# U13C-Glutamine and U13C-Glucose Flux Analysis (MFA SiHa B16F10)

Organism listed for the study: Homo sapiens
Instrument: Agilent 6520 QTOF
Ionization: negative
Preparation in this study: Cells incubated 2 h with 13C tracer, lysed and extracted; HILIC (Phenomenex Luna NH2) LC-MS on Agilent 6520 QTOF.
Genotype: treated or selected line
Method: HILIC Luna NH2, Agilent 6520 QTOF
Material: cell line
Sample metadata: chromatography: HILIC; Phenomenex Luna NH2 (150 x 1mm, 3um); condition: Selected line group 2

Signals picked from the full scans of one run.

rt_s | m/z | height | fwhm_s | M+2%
702 | 506.301 | 1.1e3 | 15 | -
703 | 382.201 | 1.7e3 | 48 | -
703 | 392.283 | 1.6e3 | 13 | -
703 | 270.103 | 1.5e3 | 26 | -
703 | 232.924 | 1.5e3 | 46 | -
703 | 539.316 | 1.3e3 | 28 | -
703 | 561.340 | 1.1e3 | 14 | -
703 | 545.326 | 1.1e3 | 10 | -
703 | 474.273 | 1.0e3 | 16 | -
704 | 650.898 | 1.7e3 | 9 | -
704 | 505.997 | 1.6e3 | 75 | -
704 | 875.893 | 1.5e3 | 27 | -
704 | 788.872 | 1.3e3 | 11 | -
704 | 407.245 | 1.2e3 | 12 | -
704 | 706.887 | 1.1e3 | 10 | -
704 | 815.899 | 1.1e3 | 19 | -
704 | 451.265 | 1.1e3 | 7 | -
705 | 797.007 | 2.3e3 | 8 | -
705 | 363.203 | 1.7e3 | 43 | -
705 | 537.341 | 1.6e3 | 10 | -
705 | 607.379 | 1.5e3 | 58 | -
705 | 565.334 | 1.5e3 | 36 | -
705 | 622.904 | 1.4e3 | 12 | -
705 | 468.276 | 1.3e3 | 12 | -
705 | 672.939 | 1.3e3 | 19 | -
705 | 896.891 | 1.2e3 | 4 | -
705 | 502.292 | 1.2e3 | 10 | -
705 | 623.372 | 1.2e3 | 13 | -
706 | 511.321 | 2.2e3 | 52 | -
706 | 318.149 | 1.8e3 | 51 | -
706 | 404.231 | 1.7e3 | 52 | -
706 | 462.274 | 1.6e3 | 28 | -
706 | 465.278 | 1.6e3 | 55 | -
706 | 521.312 | 1.6e3 | 12 | -
706 | 177.984 | 1.5e3 | 29 | -
706 | 407.156 | 1.5e3 | 17 | -
706 | 730.902 | 1.4e3 | 26 | -
706 | 617.353 | 1.4e3 | 48 | -
706 | 450.281 | 1.3e3 | 21 | -
706 | 772.959 | 1.3e3 | 7 | -
